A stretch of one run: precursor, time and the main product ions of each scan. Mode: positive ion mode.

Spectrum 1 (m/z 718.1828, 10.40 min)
117.0961 / 5517
175.1372 / 4990
389.2535 / 4523
409.2714 / 3112
432.2714 / 3381
438.2908 / 2910
447.2948 / 5620
461.2930 / 3442
490.3142 / 3474
505.3367 / 4138
519.3361 / 3210
563.3779 / 4213
621.4194 / 3720
667.4258 / 2986
679.4603 / 4668
692.4686 / 3808
716.1437 / 8617
716.4778 / 9999

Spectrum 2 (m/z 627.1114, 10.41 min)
117.0963 / 4936
175.1375 / 3530
380.2514 / 3413
389.2538 / 6791
409.2698 / 4338
409.7714 / 2549
438.2916 / 4179
438.7924 / 2500
447.2957 / 9999
448.2971 / 2641
467.3119 / 3786
505.3367 / 8310
563.3777 / 7094
621.4211 / 7934
622.4249 / 3178
624.0894 / 3037
624.4246 / 3584
624.7599 / 2225

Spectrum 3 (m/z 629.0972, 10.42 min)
117.0964 / 394
175.1377 / 316
313.2018 / 399
371.2430 / 317
380.2502 / 534
389.2534 / 820
409.2699 / 636
409.7724 / 350
438.2899 / 665
447.2951 / 1207
448.2993 / 313
467.3128 / 574
496.3349 / 390
505.3374 / 939
563.3788 / 846
621.4213 / 997
622.4237 / 335
629.0974 / 9999

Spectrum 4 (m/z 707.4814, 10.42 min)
117.0962 / 775
175.1378 / 499
389.2527 / 622
409.2708 / 491
410.2618 / 586
438.2901 / 461
439.2815 / 640
447.2950 / 871
467.3117 / 569
468.3026 / 732
497.3225 / 615
505.3370 / 671
526.3462 / 631
563.3776 / 746
621.4205 / 525
679.4610 / 717
681.4423 / 517
707.4818 / 9999

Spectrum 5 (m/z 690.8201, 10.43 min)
117.0961 / 9999
175.1371 / 7099
233.1789 / 4357
389.2532 / 5219
405.2497 / 4980
447.2945 / 8046
463.2913 / 4917
505.3357 / 6694
563.3771 / 6489
579.3719 / 4072
621.4218 / 7524
637.4136 / 4436
679.4593 / 5419
687.4661 / 6000
687.7999 / 8900
688.1354 / 5107
688.4684 / 5312
688.7183 / 5673

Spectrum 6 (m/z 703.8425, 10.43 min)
117.0965 / 7660
175.1372 / 6552
389.2542 / 6381
410.2613 / 4877
439.2822 / 5205
447.2958 / 7206
449.2730 / 4426
467.3121 / 4160
468.3030 / 5683
497.3225 / 4868
505.3374 / 6767
526.3431 / 4289
563.3789 / 6562
621.4199 / 6327
679.4604 / 6825
701.4675 / 9613
701.8028 / 9999
702.1376 / 8720

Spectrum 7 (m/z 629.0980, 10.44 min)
117.0960 / 539
175.1375 / 339
313.2018 / 327
331.2130 / 364
351.2296 / 297
380.2490 / 564
389.2547 / 968
409.2700 / 516
409.7731 / 313
438.2926 / 639
447.2958 / 1020
467.3120 / 503
496.3320 / 408
505.3374 / 851
563.3793 / 822
621.4202 / 909
622.4249 / 316
629.0982 / 9999

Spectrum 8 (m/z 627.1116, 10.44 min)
117.0967 / 4775
175.1379 / 3862
313.2022 / 3559
380.2492 / 4265
389.2548 / 8290
409.2721 / 5473
438.2911 / 5580
447.2962 / 9999
448.2990 / 2954
467.3108 / 4504
496.3343 / 3300
505.3367 / 9374
506.3406 / 2761
525.3538 / 2788
563.3794 / 8163
564.3818 / 2849
621.4200 / 8959
622.4238 / 3601

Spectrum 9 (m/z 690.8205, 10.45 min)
117.0965 / 9999
157.1269 / 5634
175.1382 / 9096
233.1789 / 4565
389.2544 / 6083
405.2499 / 5815
446.2887 / 5161
447.2950 / 8578
463.2906 / 5776
505.3377 / 7695
521.3317 / 4379
563.3795 / 8402
579.3735 / 4502
621.4211 / 7607
637.4157 / 6259
679.4627 / 6528
687.7972 / 4663
688.7194 / 4450

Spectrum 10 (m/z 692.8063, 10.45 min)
117.0962 / 687
388.2479 / 520
389.2538 / 769
405.2491 / 519
409.2719 / 597
417.2669 / 674
438.2933 / 521
446.2883 / 764
447.2938 / 967
463.2916 / 508
475.3089 / 573
504.3297 / 546
505.3377 / 758
563.3794 / 712
621.4181 / 743
637.4166 / 525
679.4636 / 775
692.8071 / 9999

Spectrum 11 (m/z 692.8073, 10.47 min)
117.0963 / 733
388.2471 / 535
389.2540 / 747
405.2479 / 615
409.2697 / 622
417.2687 / 762
446.2885 / 729
447.2957 / 988
463.2906 / 535
467.3122 / 548
475.3108 / 727
504.3301 / 582
505.3369 / 898
563.3792 / 780
621.4212 / 753
637.4156 / 558
679.4625 / 806
692.8073 / 9999

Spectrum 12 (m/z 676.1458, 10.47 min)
117.0962 / 7226
175.1382 / 5722
361.2228 / 4848
389.2543 / 5986
419.2635 / 5986
424.2754 / 5209
447.2969 / 8202
453.2990 / 5649
477.3055 / 5795
505.3387 / 8017
535.3488 / 4746
563.3776 / 5727
593.3867 / 5512
621.4182 / 6230
651.4323 / 7699
672.7902 / 6498
673.1262 / 9999
673.4615 / 6669

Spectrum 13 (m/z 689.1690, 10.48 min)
117.0968 / 9862
175.1382 / 7734
388.2485 / 5195
389.2542 / 8041
405.2483 / 6039
409.2705 / 5688
417.2685 / 6489
446.2897 / 7753
447.2950 / 9999
475.3099 / 5815
504.3304 / 5673
505.3362 / 9120
563.3793 / 6884
621.4202 / 8959
637.4159 / 5986
679.4608 / 8769
687.1305 / 5244
687.4648 / 5541

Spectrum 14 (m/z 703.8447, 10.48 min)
117.0966 / 6166
175.1379 / 5522
389.2531 / 5424
410.2606 / 4199
439.2831 / 4616
447.2953 / 7489
468.3045 / 4487
497.3234 / 3935
505.3364 / 5703
563.3785 / 5214
621.4203 / 5634
677.7978 / 5849
678.1310 / 5161
679.4612 / 6010
681.4423 / 4699
701.4680 / 9945
701.8047 / 9999
702.1396 / 6703

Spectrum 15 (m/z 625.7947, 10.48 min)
117.0966 / 3383
175.1376 / 2768
313.2019 / 2490
331.2125 / 2395
371.2440 / 2549
380.2495 / 3444
389.2540 / 7607
409.2713 / 4653
409.7713 / 2245
438.2919 / 4367
447.2961 / 9999
467.3131 / 4213
467.8131 / 2380
496.3335 / 3791
505.3360 / 7939
563.3795 / 7597
621.4211 / 7836
622.4235 / 2549

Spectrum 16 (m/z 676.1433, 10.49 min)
117.0959 / 9765
175.1374 / 6552
361.2231 / 4751
389.2556 / 6635
395.2545 / 5063
419.2624 / 6733
424.2758 / 4621
447.2953 / 9999
453.2942 / 5986
467.3114 / 4570
477.3043 / 6928
482.3164 / 5444
505.3369 / 9804
535.3488 / 4938
563.3767 / 7280
593.3888 / 5429
621.4201 / 7734
651.4308 / 6415

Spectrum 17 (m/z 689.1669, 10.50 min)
117.0960 / 9262
175.1369 / 6967
389.2525 / 7719
417.2650 / 6069
438.2900 / 5849
446.2881 / 6855
447.2946 / 9999
463.2885 / 5717
475.3095 / 6137
504.3305 / 6240
505.3366 / 9037
563.3767 / 7514
621.4207 / 7118
637.4155 / 5800
679.4620 / 8935
686.7919 / 6503
687.1265 / 8246
687.4637 / 6054

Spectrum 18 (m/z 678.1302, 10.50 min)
117.0959 / 736
361.2224 / 586
389.2534 / 777
395.2549 / 614
409.2690 / 661
419.2621 / 730
424.2757 / 817
438.2902 / 621
447.2948 / 1048
453.2974 / 824
467.3124 / 615
477.3037 / 601
482.3174 / 631
505.3366 / 868
563.3775 / 775
621.4188 / 802
651.4304 / 714
678.1304 / 9999

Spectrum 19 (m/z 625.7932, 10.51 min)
117.0966 / 4260
175.1372 / 3259
313.2012 / 3042
331.2121 / 2534
351.2277 / 2417
371.2424 / 2409
380.2483 / 4221
389.2534 / 7192
409.2694 / 4929
438.2902 / 5434
438.7918 / 2307
447.2948 / 9999
467.3124 / 4094
496.3339 / 3818
505.3355 / 8100
525.3539 / 2680
563.3782 / 7089
621.4199 / 7773

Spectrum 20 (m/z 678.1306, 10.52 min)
117.0957 / 739
389.2533 / 797
395.2532 / 576
409.2693 / 571
419.2624 / 688
424.2742 / 682
438.2888 / 644
447.2950 / 995
453.2947 / 804
477.3051 / 642
482.3175 / 749
505.3352 / 932
511.3385 / 616
563.3762 / 770
593.3873 / 620
621.4182 / 862
651.4304 / 731
678.1304 / 9999

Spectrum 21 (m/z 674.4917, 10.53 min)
117.0959 / 8798
175.1377 / 7006
389.2540 / 8378
409.2696 / 5390
419.2645 / 7548
424.2744 / 6054
438.2917 / 5620
447.2946 / 9999
453.2955 / 7563
467.3111 / 5092
477.3050 / 5854
482.3158 / 6225
505.3365 / 8354
535.3477 / 5834
563.3784 / 7690
593.3879 / 5141
621.4190 / 7436
651.4291 / 6713

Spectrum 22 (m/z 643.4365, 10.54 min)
117.0953 / 602
375.2370 / 588
380.2483 / 677
389.2540 / 1116
409.2702 / 561
433.2783 / 658
438.2897 / 702
447.2970 / 1199
467.3112 / 905
505.3372 / 986
563.3743 / 953
607.4012 / 656
621.4174 / 963
640.9274 / 639
641.1880 / 729
641.4377 / 976
641.9266 / 2703
643.4378 / 9999

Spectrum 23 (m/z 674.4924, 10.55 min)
117.0964 / 8559
175.1374 / 5766
389.2532 / 6948
395.2533 / 4963
409.2708 / 5161
419.2653 / 7001
424.2751 / 6235
447.2952 / 9999
453.2974 / 6869
467.3101 / 5122
477.3063 / 5942
482.3189 / 5761
505.3369 / 8881
535.3478 / 5444
563.3781 / 7807
593.3909 / 5654
621.4200 / 7343
651.4326 / 7436

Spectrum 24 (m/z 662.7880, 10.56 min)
117.0962 / 832
175.1378 / 524
375.2381 / 490
389.2535 / 674
402.2649 / 550
431.2828 / 585
433.2798 / 639
438.2928 / 504
447.2954 / 1004
460.3042 / 644
489.3232 / 503
491.3236 / 570
505.3370 / 699
549.3638 / 504
563.3795 / 657
607.4063 / 577
621.4203 / 701
662.7866 / 9999

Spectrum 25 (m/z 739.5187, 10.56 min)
99.0857 / 3838
117.0964 / 9999
133.0909 / 3991
157.1269 / 5922
175.1372 / 7992
233.1785 / 3906
389.2527 / 4729
447.2943 / 5600
505.3373 / 3816
563.3778 / 4118
621.4188 / 4460
679.4611 / 4987
725.4662 / 3906
735.8284 / 5678
736.1597 / 7021
736.4974 / 7787
736.8309 / 4643
737.5052 / 6537

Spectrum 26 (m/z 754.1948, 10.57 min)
99.0865 / 4680
115.0814 / 4318
117.0966 / 9999
133.0914 / 4370
157.1270 / 5556
175.1377 / 7519
233.1792 / 5053
389.2556 / 5776
447.2961 / 6323
454.2847 / 5102
505.3356 / 5668
563.3788 / 5195
621.4207 / 6664
679.4626 / 6269
737.5023 / 5952
750.5011 / 5634
750.8356 / 6601
751.1705 / 4982

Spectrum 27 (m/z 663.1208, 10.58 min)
117.0967 / 485
175.1374 / 438
375.2383 / 437
389.2538 / 639
402.2624 / 478
409.2700 / 473
431.2830 / 615
433.2804 / 641
438.2901 / 479
447.2965 / 768
460.3060 / 463
489.3242 / 461
491.3196 / 553
505.3355 / 612
563.3786 / 565
607.4050 / 488
621.4205 / 535
663.1213 / 9999

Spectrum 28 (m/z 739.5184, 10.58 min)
99.0863 / 5322
117.0964 / 9999
157.1275 / 5576
175.1371 / 9062
233.1792 / 4760
389.2542 / 4855
432.2721 / 4375
447.2971 / 6616
490.3138 / 4875
505.3360 / 6415
563.3791 / 5004
621.4205 / 5497
679.4622 / 6201
725.4691 / 4770
735.8261 / 5058
736.1620 / 7655
736.4955 / 6298
737.5026 / 6699

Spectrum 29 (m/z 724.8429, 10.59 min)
99.0865 / 3518
115.0806 / 3623
117.0962 / 9418
157.1284 / 6362
175.1373 / 7284
233.1793 / 4223
389.2526 / 4668
410.2611 / 3664
419.2657 / 3886
447.2948 / 5239
468.3012 / 3816
505.3385 / 4870
563.3771 / 3894
621.4214 / 4616
679.4626 / 4401
721.4873 / 8983
721.8226 / 9999
722.1579 / 5009

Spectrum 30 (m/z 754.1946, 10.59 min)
99.0857 / 4614
117.0958 / 9999
157.1264 / 5756
175.1379 / 9472
233.1797 / 5107
389.2545 / 4834
447.2970 / 8017
454.2870 / 4528
483.3076 / 5141
505.3377 / 5952
541.3491 / 5693
563.3790 / 6791
621.4206 / 6498
679.4625 / 7177
711.4550 / 5112
737.5048 / 6830
750.5038 / 4636
750.8377 / 5986

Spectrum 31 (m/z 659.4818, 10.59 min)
117.0964 / 9662
175.1377 / 6869
375.2388 / 6249
389.2548 / 9784
402.2624 / 7118
409.2688 / 5781
431.2831 / 6244
433.2808 / 8427
438.2912 / 6000
447.2965 / 9999
460.3037 / 6943
489.3257 / 6035
491.3210 / 7446
505.3377 / 9647
549.3619 / 6181
563.3787 / 9135
607.4048 / 7475
621.4191 / 8774

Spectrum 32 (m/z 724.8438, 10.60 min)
99.0863 / 4157
115.0804 / 3977
117.0962 / 9999
157.1280 / 4670
175.1374 / 7729
233.1785 / 4597
389.2531 / 4687
439.2816 / 4152
447.2950 / 5707
468.3038 / 4853
505.3371 / 5239
526.3432 / 3696
563.3762 / 5034
621.4214 / 5497
679.4628 / 3964
681.4406 / 3513
721.4869 / 7675
721.8215 / 6191

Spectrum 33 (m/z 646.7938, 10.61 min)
117.0962 / 5371
175.1380 / 4157
186.1286 / 3022
380.2484 / 4326
389.2531 / 8324
409.2716 / 5253
438.2910 / 5781
438.7927 / 3215
447.2963 / 9999
467.3114 / 5561
496.3338 / 4802
505.3369 / 8925
525.3531 / 3449
563.3784 / 7519
621.4202 / 8940
643.4404 / 4658
643.7742 / 5966
644.1058 / 4001

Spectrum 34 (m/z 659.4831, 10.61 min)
117.0962 / 7402
175.1379 / 6235
375.2379 / 6337
389.2535 / 6865
402.2620 / 6606
409.2698 / 5991
431.2818 / 7738
433.2807 / 9228
438.2905 / 6616
447.2941 / 9999
460.3053 / 6879
489.3240 / 5908
491.3208 / 7162
505.3380 / 7802
549.3631 / 6166
563.3785 / 8246
607.4041 / 6816
621.4206 / 8925

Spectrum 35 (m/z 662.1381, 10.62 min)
117.0964 / 7807
175.1370 / 6059
375.2383 / 6708
389.2550 / 8315
402.2617 / 6303
409.2712 / 6357
431.2837 / 7489
433.2794 / 7968
447.2956 / 9833
460.3049 / 6137
467.3132 / 5634
489.3256 / 6381
491.3210 / 7734
505.3368 / 8983
549.3643 / 6991
563.3784 / 7714
607.4051 / 7323
621.4202 / 9999

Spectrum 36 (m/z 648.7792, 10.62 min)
117.0959 / 951
175.1376 / 657
351.2276 / 561
380.2494 / 955
389.2535 / 1545
409.2708 / 1114
409.7716 / 551
438.2907 / 1074
438.7923 / 567
447.2963 / 1895
467.3109 / 1166
467.8142 / 610
496.3318 / 872
505.3359 / 1552
525.3534 / 560
563.3784 / 1343
621.4198 / 1582
648.7793 / 9999

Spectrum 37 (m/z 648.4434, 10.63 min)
117.0958 / 589
175.1372 / 386
313.2015 / 383
380.2484 / 607
389.2532 / 1006
409.2687 / 805
438.2893 / 809
438.7925 / 408
447.2945 / 1217
467.3094 / 717
467.8125 / 363
496.3302 / 529
505.3362 / 1060
525.3536 / 424
563.3765 / 864
621.4183 / 999
622.4215 / 363
648.4434 / 9999

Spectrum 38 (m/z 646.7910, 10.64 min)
117.0957 / 4816
175.1375 / 4543
313.2014 / 2773
380.2471 / 3989
389.2524 / 8129
409.2714 / 5141
409.7706 / 2854
438.2897 / 5624
438.7901 / 3313
447.2944 / 9999
448.2970 / 2949
467.3094 / 5239
467.8113 / 2907
496.3320 / 4113
505.3347 / 8725
525.3536 / 3257
563.3766 / 8915
621.4182 / 8998

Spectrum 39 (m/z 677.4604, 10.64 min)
117.0966 / 872
157.1265 / 472
175.1370 / 623
380.2496 / 412
389.2517 / 669
419.2640 / 525
424.2739 / 533
438.2910 / 499
447.2929 / 846
453.2927 / 450
482.3183 / 447
505.3347 / 595
535.3462 / 438
563.3763 / 652
621.4183 / 667
651.4283 / 452
665.4454 / 410
677.4593 / 9999

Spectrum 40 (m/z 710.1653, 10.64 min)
117.0957 / 9999
157.1265 / 5742
175.1372 / 7831
233.1770 / 4948
389.2525 / 6244
405.2468 / 5268
447.2928 / 7685
463.2880 / 5527
475.3062 / 5615
505.3346 / 5995
563.3757 / 7201
579.3717 / 5063
621.4182 / 6103
679.4611 / 7392
695.4554 / 4902
706.8086 / 5844
707.1453 / 5590
707.4781 / 5820

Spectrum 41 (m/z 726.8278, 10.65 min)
117.0957 / 819
175.1369 / 536
380.2469 / 542
389.2518 / 587
409.2673 / 512
410.2591 / 513
438.2900 / 541
439.2789 / 729
447.2927 / 945
468.3004 / 729
497.3212 / 718
505.3348 / 703
526.3403 / 597
563.3765 / 544
621.4178 / 683
679.4611 / 764
681.4399 / 509
726.8278 / 9999

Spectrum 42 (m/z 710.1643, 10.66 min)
99.0858 / 5248
117.0959 / 9999
157.1268 / 4887
175.1371 / 6489
233.1778 / 4431
389.2517 / 6635
405.2453 / 4560
417.2665 / 4345
446.2859 / 4599
447.2928 / 7729
463.2879 / 4753
504.3293 / 4274
505.3346 / 7489
563.3756 / 6347
621.4178 / 6342
637.4126 / 5107
679.4592 / 6396
695.4559 / 6484

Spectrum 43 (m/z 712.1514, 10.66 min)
117.0955 / 678
175.1378 / 518
388.2441 / 504
389.2520 / 623
409.2680 / 488
417.2665 / 594
438.2886 / 603
446.2862 / 622
447.2935 / 826
463.2888 / 491
475.3074 / 650
504.3303 / 572
505.3337 / 763
563.3754 / 670
621.4172 / 613
679.4598 / 751
695.4546 / 550
712.1510 / 9999

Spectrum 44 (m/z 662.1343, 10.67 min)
117.0958 / 7997
375.2369 / 5839
389.2518 / 9013
402.2597 / 5976
409.2684 / 4953
431.2802 / 7192
433.2769 / 8710
438.2912 / 6586
447.2934 / 9999
460.3015 / 6591
467.3100 / 6166
489.3227 / 5810
491.3178 / 6904
505.3347 / 9545
549.3615 / 6694
563.3762 / 8827
607.4020 / 7426
621.4167 / 9921

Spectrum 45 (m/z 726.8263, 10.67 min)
117.0956 / 739
175.1368 / 601
389.2525 / 655
409.2668 / 647
410.2589 / 604
438.2884 / 652
439.2795 / 749
447.2924 / 923
467.3087 / 612
468.3002 / 848
497.3210 / 751
505.3350 / 793
555.3618 / 565
563.3749 / 696
621.4180 / 737
679.4590 / 671
681.4380 / 586
726.8269 / 9999

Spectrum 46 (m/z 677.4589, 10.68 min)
115.0791 / 453
117.0961 / 915
157.1267 / 480
175.1366 / 699
380.2459 / 475
389.2503 / 445
409.2695 / 665
424.2759 / 608
433.2777 / 453
438.2906 / 477
447.2926 / 795
453.2927 / 546
467.3104 / 734
477.3065 / 535
505.3362 / 868
563.3770 / 503
621.4203 / 625
677.4588 / 9999

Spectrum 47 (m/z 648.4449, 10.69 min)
117.0962 / 467
175.1373 / 399
313.2025 / 336
380.2498 / 521
389.2537 / 784
409.2703 / 685
438.2904 / 772
438.7929 / 356
447.2951 / 1105
467.3121 / 629
467.8134 / 321
496.3315 / 529
505.3365 / 843
525.3536 / 345
563.3781 / 820
621.4204 / 921
622.4238 / 331
648.4453 / 9999

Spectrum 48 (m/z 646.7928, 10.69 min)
117.0963 / 4575
175.1380 / 3462
186.1286 / 2763
313.2024 / 2597
331.2125 / 2588
380.2494 / 3735
389.2545 / 7660
409.2699 / 5239
438.2903 / 4951
447.2954 / 9999
467.3119 / 5239
467.8132 / 2834
496.3341 / 3574
505.3367 / 8754
525.3536 / 2785
563.3788 / 8110
621.4208 / 8691
622.4224 / 3149

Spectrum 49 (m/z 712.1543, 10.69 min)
117.0959 / 676
175.1378 / 511
388.2466 / 563
389.2539 / 640
405.2482 / 568
409.2700 / 535
417.2691 / 657
438.2910 / 572
446.2883 / 722
447.2947 / 888
475.3086 / 693
504.3285 / 562
505.3366 / 681
563.3788 / 689
621.4193 / 646
679.4625 / 795
695.4604 / 544
712.1539 / 9999

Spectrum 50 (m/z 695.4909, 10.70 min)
117.0961 / 9999
175.1370 / 8710
233.1787 / 5917
389.2534 / 7358
419.2640 / 7870
424.2768 / 6557
447.2944 / 8930
453.2950 / 6201
477.3065 / 7944
482.3177 / 6791
505.3362 / 9037
511.3375 / 5888
535.3489 / 6259
563.3775 / 8066
593.3884 / 6225
621.4174 / 7831
651.4318 / 7182
679.4630 / 9301

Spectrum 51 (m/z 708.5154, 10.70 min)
117.0962 / 9999
175.1373 / 7856
389.2532 / 7123
405.2491 / 6479
417.2679 / 6440
438.2922 / 6557
446.2897 / 7690
447.2958 / 9438
475.3086 / 6664
504.3305 / 5717
505.3365 / 8510
563.3773 / 7436
621.4217 / 7670
637.4154 / 5488
679.4636 / 8295
695.4584 / 6982
706.4762 / 6508
706.8090 / 5590

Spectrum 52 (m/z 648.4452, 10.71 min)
117.0967 / 473
175.1377 / 324
313.2016 / 328
371.2434 / 302
380.2487 / 422
389.2532 / 819
409.2704 / 679
438.2903 / 687
438.7924 / 317
447.2959 / 1084
467.3121 / 581
496.3333 / 478
496.8333 / 295
505.3369 / 890
525.3539 / 351
563.3785 / 803
621.4211 / 939
648.4457 / 9999

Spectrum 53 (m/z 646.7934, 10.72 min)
117.0963 / 4177
175.1378 / 3408
313.2021 / 2763
380.2491 / 3977
389.2543 / 7148
409.2710 / 4890
438.2907 / 5956
438.7929 / 2685
447.2952 / 9999
467.3114 / 4980
467.8130 / 2946
496.3332 / 3903
505.3366 / 8705
525.3549 / 2893
563.3784 / 8319
564.3845 / 2715
621.4217 / 9564
622.4230 / 2939

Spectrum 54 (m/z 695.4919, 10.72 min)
117.0964 / 8490
175.1371 / 7304
389.2538 / 7680
409.2713 / 5947
419.2654 / 6450
438.2895 / 5644
447.2956 / 9999
453.2958 / 6850
467.3111 / 5820
477.3065 / 6576
482.3171 / 6498
505.3372 / 8075
535.3473 / 6274
563.3788 / 8017
593.3879 / 5751
621.4203 / 7695
651.4296 / 6181
679.4628 / 8378

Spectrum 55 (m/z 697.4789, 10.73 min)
117.0965 / 689
389.2543 / 688
395.2547 / 557
409.2722 / 578
419.2646 / 614
424.2751 / 791
438.2921 / 791
447.2955 / 882
453.2974 / 711
467.3119 / 671
482.3193 / 737
505.3374 / 713
511.3393 / 663
563.3779 / 670
621.4216 / 727
651.4312 / 576
679.4607 / 775
697.4788 / 9999

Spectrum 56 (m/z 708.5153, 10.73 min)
117.0963 / 9999
175.1376 / 9301
388.2473 / 5712
389.2528 / 7753
409.2720 / 6791
417.2688 / 8754
438.2917 / 6786
446.2875 / 7504
447.2949 / 8695
475.3089 / 5873
505.3366 / 7973
563.3781 / 7773
621.4220 / 7778
637.4151 / 6542
679.4617 / 8466
695.4602 / 6855
706.1418 / 6376
706.4747 / 8832

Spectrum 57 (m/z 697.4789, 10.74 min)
117.0966 / 603
389.2533 / 696
395.2563 / 545
409.2701 / 604
419.2646 / 586
424.2751 / 815
438.2911 / 684
447.2966 / 755
453.2961 / 728
467.3115 / 568
482.3162 / 726
505.3370 / 664
511.3377 / 579
563.3771 / 641
621.4214 / 685
651.4324 / 652
679.4619 / 872
697.4783 / 9999

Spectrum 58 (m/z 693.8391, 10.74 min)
117.0964 / 8886
175.1376 / 6376
389.2549 / 7153
409.2700 / 5678
419.2638 / 7387
424.2751 / 7890
438.2910 / 6122
447.2956 / 9999
453.2959 / 8446
477.3052 / 5771
482.3173 / 8339
505.3367 / 7612
511.3400 / 6591
563.3796 / 8276
593.3898 / 6225
621.4189 / 8500
651.4312 / 6620
679.4619 / 8383

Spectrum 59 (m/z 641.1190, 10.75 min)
117.0962 / 6030
157.1268 / 2517
175.1377 / 3532
233.1789 / 2761
313.2012 / 2705
331.2129 / 2352
371.2446 / 2208
380.2505 / 2798
389.2541 / 6718
409.2709 / 3493
438.2909 / 4394
447.2968 / 9999
467.3116 / 3464
496.3351 / 3005
505.3369 / 7743
525.3555 / 2096
563.3798 / 6874
621.4215 / 6420

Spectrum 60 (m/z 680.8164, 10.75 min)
117.0957 / 5908
175.1384 / 4914
431.2848 / 3979
433.2782 / 4206
438.2908 / 4565
447.2952 / 5654
505.3380 / 4917
607.4067 / 4243
621.4217 / 4821
665.4456 / 4797
677.4603 / 9999
677.7123 / 7294
677.7981 / 9677
677.9605 / 5092
678.1312 / 5107
678.4579 / 9110
678.7001 / 6576
678.9485 / 6220

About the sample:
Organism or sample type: Mus musculus
Instrument: impact
Preparation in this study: Frozen fecal pellets extracted with 50% methanol; reverse-phase C18 LC-MS on a Bruker maXis Impact QTOF, ESI positive mode.
Material: feces
Time: day 90 post-infection
Health: healthy
Extract: 50% methanol
Method: LC-MS C18 positive ESI, maXis Impact
Latitude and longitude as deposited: 32.84 N, 117.26 W
Infection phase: post
Treatment: uninfected control
